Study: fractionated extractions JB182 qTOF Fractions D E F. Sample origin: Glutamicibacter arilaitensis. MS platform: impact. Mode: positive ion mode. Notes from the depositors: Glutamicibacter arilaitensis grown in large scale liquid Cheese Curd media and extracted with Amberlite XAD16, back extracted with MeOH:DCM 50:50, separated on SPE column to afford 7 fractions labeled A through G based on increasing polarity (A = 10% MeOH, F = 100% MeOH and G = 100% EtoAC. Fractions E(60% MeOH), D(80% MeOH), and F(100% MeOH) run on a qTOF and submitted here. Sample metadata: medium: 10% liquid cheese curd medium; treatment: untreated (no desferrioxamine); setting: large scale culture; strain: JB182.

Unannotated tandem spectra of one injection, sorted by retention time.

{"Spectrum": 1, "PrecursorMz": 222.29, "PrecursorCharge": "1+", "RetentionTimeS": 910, "masses": [202.99,204.09,205.10,206.04], "heights": [15,5,100,16]}

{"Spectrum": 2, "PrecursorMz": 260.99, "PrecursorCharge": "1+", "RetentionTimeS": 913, "masses": [200.05,204.00,204.96,213.73,215.96,217.14,222.82,229.14,231.03,233.01,239.10,241.04,242.09,243.17,244.79,246.22,248.56,249.19,257.10,261.04], "heights": [44,5,27,38,22,50,32,33,26,24,8,31,25,100,20,33,24,13,5,8]}

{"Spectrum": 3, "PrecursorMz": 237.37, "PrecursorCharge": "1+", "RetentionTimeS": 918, "masses": [203.04,207.16,207.95,208.99,209.89,217.17,217.99,219.13,219.75], "heights": [8,20,9,100,8,42,5,72,5]}

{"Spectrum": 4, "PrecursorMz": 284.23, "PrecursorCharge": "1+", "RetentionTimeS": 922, "masses": [200.88,209.12,218.32,221.21,225.22,225.97,227.12,232.26,239.03,240.12,247.05,256.12,264.13,265.22,266.01,266.41,267.18,268.96,271.22,272.22,281.84], "heights": [15,13,13,20,11,10,20,15,7,17,54,16,42,100,24,12,71,22,28,53,10]}

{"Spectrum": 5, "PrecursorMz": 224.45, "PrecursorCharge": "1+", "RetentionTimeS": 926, "masses": [205.07,207.14,208.06], "heights": [14,100,11]}

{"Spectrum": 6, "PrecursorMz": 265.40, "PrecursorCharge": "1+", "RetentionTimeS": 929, "masses": [200.13,203.17,205.05,208.96,211.05,217.41,218.22,219.15,220.12,222.06,229.26,231.74,244.37,245.07,246.22,247.09,247.78,250.94,258.06,261.54], "heights": [5,9,5,19,19,19,8,33,4,5,10,5,17,100,9,28,5,5,7,7]}

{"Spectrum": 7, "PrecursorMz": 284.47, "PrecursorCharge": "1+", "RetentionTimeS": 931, "masses": [201.15,202.00,207.02,214.00,215.20,218.86,220.10,223.20,226.08,227.02,238.12,239.19,242.96,246.10,247.19,248.24,262.22,264.16,265.30,266.33,267.17,267.83,271.05,275.62,281.10,284.70], "heights": [10,5,20,4,6,33,5,5,20,52,13,45,29,10,80,16,11,30,100,15,62,43,11,35,4,7]}

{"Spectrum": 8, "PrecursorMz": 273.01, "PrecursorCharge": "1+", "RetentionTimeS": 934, "masses": [200.04,200.95,204.26,213.02,214.90,217.26,218.05,226.35,227.12,229.14,236.42,241.06,242.03,245.08,253.10,254.01,255.08,258.90,260.10,271.14], "heights": [13,30,31,40,38,53,10,7,19,14,35,22,14,27,100,55,60,24,5,5]}

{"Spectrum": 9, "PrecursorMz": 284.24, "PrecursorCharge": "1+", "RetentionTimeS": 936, "masses": [200.81,203.02,210.95,223.02,224.12,225.05,227.17,237.16,240.17,247.31,251.26,253.03,264.03,265.23,265.98,269.00,273.12,284.33], "heights": [22,8,14,7,5,15,31,11,5,18,7,13,16,100,12,11,7,5]}

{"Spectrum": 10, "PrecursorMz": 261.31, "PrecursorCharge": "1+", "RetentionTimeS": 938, "masses": [201.05,205.22,210.14,215.04,218.93,229.96,230.95,241.11,242.05,242.97,243.96,244.94,248.84,249.64], "heights": [16,16,6,68,26,15,20,100,14,42,14,11,15,9]}

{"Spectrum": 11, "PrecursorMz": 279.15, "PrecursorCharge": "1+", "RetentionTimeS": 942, "masses": [200.96,202.01,208.92,219.01,219.97,220.94,231.14,241.23,259.15,260.21,261.10,261.48,273.84], "heights": [42,5,6,100,14,13,15,7,36,8,30,8,6]}

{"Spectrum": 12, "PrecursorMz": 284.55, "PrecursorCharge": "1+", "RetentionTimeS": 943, "masses": [201.09,201.92,207.15,210.10,212.12,213.05,239.04,240.14,245.03,246.66,247.26,247.97,252.22,265.14,266.17,267.15,268.75], "heights": [8,5,16,7,6,4,20,13,11,10,43,10,5,100,44,25,6]}

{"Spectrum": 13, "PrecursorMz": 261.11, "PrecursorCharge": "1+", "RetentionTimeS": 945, "masses": [200.32,201.02,202.05,214.93,217.13,219.22,222.92,224.22,230.98,231.43,241.10,242.22,243.06,243.75,248.80,258.76], "heights": [13,33,14,32,69,14,21,22,39,11,22,24,100,12,17,13]}

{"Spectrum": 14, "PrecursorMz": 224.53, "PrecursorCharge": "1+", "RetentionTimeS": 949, "masses": [205.10,206.03,207.13,208.08,209.11], "heights": [15,22,100,18,28]}

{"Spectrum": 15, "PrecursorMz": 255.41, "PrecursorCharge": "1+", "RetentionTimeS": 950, "masses": [200.04,203.12,207.05,209.02,211.15,213.23,213.74,217.10,218.03,219.18,220.35,225.05,226.29,235.14,236.24,236.99,237.86,241.02], "heights": [10,14,5,5,5,5,7,15,11,25,13,10,8,59,45,100,8,27]}

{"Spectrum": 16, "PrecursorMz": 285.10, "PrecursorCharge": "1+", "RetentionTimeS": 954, "masses": [201.03,202.04,210.49,211.20,219.22,220.13,221.10,224.96,227.92,229.17,230.20,238.00,239.04,240.14,241.22,247.22,252.97,254.96,264.20,265.12,266.27,267.02,268.22,271.10,284.92], "heights": [24,6,16,5,6,14,5,15,30,57,5,5,10,90,12,23,19,37,12,100,60,39,11,9,7]}

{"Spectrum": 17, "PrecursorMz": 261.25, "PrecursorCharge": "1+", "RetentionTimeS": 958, "masses": [203.02,212.95,215.12,217.21,218.32,230.02,234.04,236.55,241.22,242.15,243.06,243.49,244.10], "heights": [9,35,18,8,13,9,10,53,93,41,100,10,11]}

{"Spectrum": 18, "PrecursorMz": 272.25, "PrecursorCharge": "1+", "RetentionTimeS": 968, "masses": [207.17,210.08,214.26,215.21,217.12,225.19,226.26,227.12,231.35,237.17,238.06,245.36,247.04,251.15,253.17,254.31,255.14,256.21,257.12], "heights": [6,4,5,9,11,25,9,6,5,13,27,8,6,4,22,10,100,17,9]}

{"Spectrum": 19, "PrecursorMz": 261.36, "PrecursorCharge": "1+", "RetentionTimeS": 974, "masses": [200.86,202.14,203.09,204.85,212.91,213.85,215.92,217.24,223.06,224.93,230.15,231.21,241.00,242.17,243.05,247.25,259.02], "heights": [7,11,27,16,17,5,49,6,42,8,4,66,56,66,100,5,25]}

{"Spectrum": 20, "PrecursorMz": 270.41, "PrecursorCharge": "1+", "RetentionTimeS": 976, "masses": [201.03,209.00,217.13,225.07,233.10,235.19,237.07,238.04,250.08,251.17,252.15,253.13,258.16], "heights": [8,13,12,59,4,24,100,29,9,46,17,25,5]}

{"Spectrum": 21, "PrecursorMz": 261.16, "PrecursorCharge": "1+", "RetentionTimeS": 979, "masses": [200.86,202.05,203.08,205.02,214.02,216.22,217.12,223.12,226.27,231.12,232.02,233.16,237.07,241.05,243.03,244.02,245.95,246.82,247.62], "heights": [13,19,10,10,7,7,7,20,12,9,55,24,6,100,56,30,22,8,8]}

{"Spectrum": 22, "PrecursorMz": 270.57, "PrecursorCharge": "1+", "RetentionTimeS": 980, "masses": [207.14,208.98,209.96,213.28,215.23,217.02,219.28,223.15,225.09,226.00,227.09,228.95,230.03,233.04,234.27,235.27,237.04,238.03,238.54,241.16,250.36,251.18,252.17,253.13,253.92,255.25,256.02,257.25,267.96,270.96], "heights": [6,27,10,23,16,18,12,4,23,11,14,16,7,14,27,10,100,6,6,7,27,67,18,42,22,22,12,22,6,39]}

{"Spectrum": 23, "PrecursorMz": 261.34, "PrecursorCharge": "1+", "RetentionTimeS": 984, "masses": [204.92,209.04,213.13,217.04,218.04,224.94,235.12,240.68,241.35,242.08,243.14,243.58,244.16,245.08,250.02], "heights": [22,8,16,5,15,36,7,9,5,39,100,7,14,10,8]}

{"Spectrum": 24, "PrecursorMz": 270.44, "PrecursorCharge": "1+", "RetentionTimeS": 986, "masses": [207.12,209.18,211.09,213.02,215.09,221.07,225.13,225.81,227.10,231.92,233.22,237.05,238.00,240.29,240.84,250.41,251.08,251.51,252.19,253.09,254.35,255.96,256.63], "heights": [9,33,25,16,15,12,14,7,5,6,17,100,27,12,6,15,60,9,12,21,7,11,6]}

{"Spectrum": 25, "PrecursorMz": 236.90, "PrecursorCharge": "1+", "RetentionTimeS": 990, "masses": [201.16,203.10,207.13,208.00,208.97,210.14,217.12,219.12,220.12,221.13], "heights": [12,48,5,10,100,15,92,60,11,53]}

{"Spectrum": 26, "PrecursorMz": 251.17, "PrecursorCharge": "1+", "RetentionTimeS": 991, "masses": [202.42,203.34,205.03,206.12,213.21,214.08,215.02,216.10,219.88,223.10,229.12,231.14,232.08,233.09,233.97,239.12], "heights": [5,4,15,5,31,5,13,10,8,21,5,77,30,100,18,4]}

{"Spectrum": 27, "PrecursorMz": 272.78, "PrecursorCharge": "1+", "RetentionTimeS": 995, "masses": [209.15,212.12,213.13,215.07,217.04,225.00,227.20,228.11,228.90,234.98,240.16,244.02,253.15,254.30,255.11,255.56,257.12,270.40,271.18], "heights": [6,36,44,32,34,35,17,30,4,13,9,16,100,12,73,9,16,6,28]}

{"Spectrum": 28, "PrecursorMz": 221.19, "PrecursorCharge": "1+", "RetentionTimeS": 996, "masses": [201.03,202.14,203.03,208.86,210.74], "heights": [63,18,100,7,5]}

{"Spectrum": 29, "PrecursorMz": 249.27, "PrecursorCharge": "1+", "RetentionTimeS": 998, "masses": [203.03,213.17,219.05,228.47,229.16,231.07,232.09,232.98], "heights": [26,23,4,8,10,100,21,9]}

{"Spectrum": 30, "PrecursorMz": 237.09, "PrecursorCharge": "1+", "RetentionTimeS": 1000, "masses": [200.04,201.01,203.15,207.08,208.06,209.00,210.02,217.22,218.12,219.00], "heights": [4,29,9,16,5,100,5,26,13,43]}

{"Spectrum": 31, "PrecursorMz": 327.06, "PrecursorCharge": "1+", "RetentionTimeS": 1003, "masses": [221.03,223.05,231.06,237.05,240.94,255.35,268.19,269.03,270.05,275.04,283.12,289.36,293.08,294.13,297.22,299.03,306.97,308.02,309.16,311.03,316.55,323.55], "heights": [65,13,55,100,5,4,16,8,5,5,8,30,7,7,16,7,7,28,45,21,6,4]}

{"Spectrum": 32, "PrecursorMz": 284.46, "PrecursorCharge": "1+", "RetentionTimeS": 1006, "masses": [201.17,205.05,215.92,220.72,225.98,227.14,233.26,237.16,240.23,241.02,247.30,251.22,264.33,265.25,266.02,267.07,268.01,271.13], "heights": [14,32,4,11,15,26,22,9,21,11,4,10,15,100,30,24,12,18]}

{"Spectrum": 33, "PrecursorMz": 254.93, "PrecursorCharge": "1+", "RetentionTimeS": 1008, "masses": [207.01,211.05,213.07,213.92,217.25,219.06,224.98,227.06,234.02,235.15,236.12,237.08,238.26,254.95], "heights": [6,5,10,9,8,9,4,11,16,52,9,100,13,9]}

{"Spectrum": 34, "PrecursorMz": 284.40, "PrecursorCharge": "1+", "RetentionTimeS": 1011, "masses": [205.23,206.92,211.24,219.00,223.34,224.03,229.15,231.92,236.13,237.14,240.11,247.32,248.25,250.97,254.22,261.93,264.12,265.15,267.32,268.28,270.34,272.12,273.05], "heights": [62,24,7,17,8,8,7,10,10,5,20,26,6,11,6,18,12,100,41,20,6,6,7]}

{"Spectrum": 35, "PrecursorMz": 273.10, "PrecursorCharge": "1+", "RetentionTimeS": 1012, "masses": [201.07,203.05,210.34,212.12,215.06,217.07,217.85,225.03,227.82,231.31,233.46,235.11,235.78,239.03,241.12,243.19,244.22,245.21,247.12,249.95,253.21,254.05,255.04,256.05,257.42,269.82], "heights": [5,21,17,21,76,13,16,9,15,40,18,54,6,15,6,14,15,32,7,5,100,33,54,85,19,8]}

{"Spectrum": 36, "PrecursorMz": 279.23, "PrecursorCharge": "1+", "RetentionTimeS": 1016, "masses": [200.98,203.06,205.13,219.02,220.97,229.02,232.51,233.18,234.07,235.24,236.16,241.17,259.12,260.34,261.02,277.02], "heights": [25,6,5,100,22,9,5,7,9,26,11,7,19,8,5,6]}

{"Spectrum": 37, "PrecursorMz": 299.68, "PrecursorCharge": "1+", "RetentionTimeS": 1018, "masses": [200.97,207.14,209.02,223.25,240.53,240.98,243.16,244.21,248.74,253.24,261.37,263.22,263.90,266.24,268.23,269.02,270.25,271.25,273.12,274.72,279.17,280.10,281.12,281.49,281.97,283.02,297.54], "heights": [16,8,6,6,16,6,53,31,5,7,12,21,8,6,19,11,9,10,5,6,100,32,13,13,5,27,4]}

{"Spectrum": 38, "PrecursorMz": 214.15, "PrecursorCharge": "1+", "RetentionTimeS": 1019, "masses": [200.92,204.02], "heights": [28,100]}

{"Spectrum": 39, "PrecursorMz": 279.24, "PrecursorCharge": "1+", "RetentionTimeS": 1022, "masses": [200.99,203.06,219.02,220.06,221.00,235.11,236.18,237.16,241.21,242.09,243.09,249.15,257.00,258.16,258.97,260.14,260.98,266.86], "heights": [42,16,100,12,10,60,22,8,5,6,21,7,15,6,7,10,18,10]}

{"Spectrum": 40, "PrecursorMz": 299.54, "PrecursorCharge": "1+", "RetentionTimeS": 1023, "masses": [205.15,208.34,209.12,222.96,235.92,237.15,238.04,240.12,243.06,244.18,255.12,257.31,259.14,261.32,263.22,268.29,269.19,269.45,271.14,276.85,279.19,281.04,282.25,283.29,285.65,287.52,293.50,294.80,299.65], "heights": [17,5,9,20,9,6,9,24,14,79,8,17,4,43,59,10,13,5,4,11,100,21,17,40,4,5,15,13,44]}
